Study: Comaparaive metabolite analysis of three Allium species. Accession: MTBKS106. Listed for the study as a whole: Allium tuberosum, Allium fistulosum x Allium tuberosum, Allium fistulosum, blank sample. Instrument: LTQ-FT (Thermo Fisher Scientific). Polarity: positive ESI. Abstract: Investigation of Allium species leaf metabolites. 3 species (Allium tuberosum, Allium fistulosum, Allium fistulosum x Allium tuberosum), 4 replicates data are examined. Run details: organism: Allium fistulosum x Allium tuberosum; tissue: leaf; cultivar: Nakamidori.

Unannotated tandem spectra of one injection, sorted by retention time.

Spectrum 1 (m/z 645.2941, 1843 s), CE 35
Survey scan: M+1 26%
strong (>30%): 613.240
medium (5-30%): 522.156 490.295
weak (<5%): 595.189 448.209 492.217

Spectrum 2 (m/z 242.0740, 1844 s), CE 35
strong (>30%): 224.207 200.936
medium (5-30%): 198.055 212.117 205.983 199.090 116.110 168.017 232.808 113.062 169.802 196.223 209.997 165.979 213.936
weak (<5%): 190.030 135.927 158.055 172.148 184.183 176.084 203.807

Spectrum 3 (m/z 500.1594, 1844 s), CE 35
strong (>30%): 485.009 484.091 458.964
medium (5-30%): 454.154 482.180 489.159 468.986 440.909 396.058 339.083 456.336 278.118 472.157 427.001 409.895 395.328 413.124 455.324 384.673 370.110
weak (<5%): 476.506 492.430

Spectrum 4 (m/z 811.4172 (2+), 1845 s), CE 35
strong (>30%): 736.587 680.095
medium (5-30%): 737.515 1164.553 666.148 722.629 787.863 788.612 1165.553 680.968 801.921 793.177 1221.578 1065.455
weak (<5%): 727.778 994.450 1066.519 794.115

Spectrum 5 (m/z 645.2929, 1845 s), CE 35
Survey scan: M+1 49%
strong (>30%): 613.173
medium (5-30%): 522.198 492.160 595.247 490.153
weak (<5%): 448.211 460.217

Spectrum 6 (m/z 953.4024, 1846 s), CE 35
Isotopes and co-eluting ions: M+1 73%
strong (>30%): 921.503 927.916 629.311 492.334 907.410 791.294 786.755 476.475 597.245 882.751
medium (5-30%): 786.010 912.795 522.384 919.234 935.564 572.241 460.310 416.007 524.966 922.266 744.509 645.832

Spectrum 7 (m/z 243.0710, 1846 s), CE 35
strong (>30%): 225.140
medium (5-30%): 201.973
weak (<5%): 199.035 222.238

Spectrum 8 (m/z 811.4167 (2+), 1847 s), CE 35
strong (>30%): 736.574 680.075
medium (5-30%): 788.126 1164.535 737.520 722.592 681.034 1165.563 666.479 1065.529 665.814 1221.503 789.164 801.772 793.385
weak (<5%): 794.067 727.710 994.452 1222.523 1066.516

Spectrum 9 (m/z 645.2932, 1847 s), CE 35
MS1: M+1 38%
strong (>30%): 613.168
medium (5-30%): 492.250 522.194
weak (<5%): 460.154 448.269 595.285 490.158

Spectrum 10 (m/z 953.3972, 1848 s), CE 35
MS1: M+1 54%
strong (>30%): 921.263 934.262 935.297 927.688 786.482
medium (5-30%): 936.872 860.002 789.165 611.352 717.317 480.371 871.310 902.880 652.257 923.362 910.934 838.142 679.395 601.095 847.260 812.160 889.611

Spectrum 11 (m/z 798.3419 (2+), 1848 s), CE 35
strong (>30%): 767.092 781.574 782.327 472.201 780.242 768.202 747.011
medium (5-30%): 693.040 761.213 692.335 716.474 785.584 737.362 776.930 752.435 779.253 531.323 455.015 544.950 665.128 959.207 708.906

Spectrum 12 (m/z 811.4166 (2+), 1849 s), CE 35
strong (>30%): 736.365 737.045 679.879 680.590
medium (5-30%): 722.645 1164.555 666.080 788.552 1165.537 787.844 793.589 1065.432 1221.644 801.734 727.945 1222.563 994.463 1066.495 1166.506
weak (<5%): 737.994 792.828 723.574
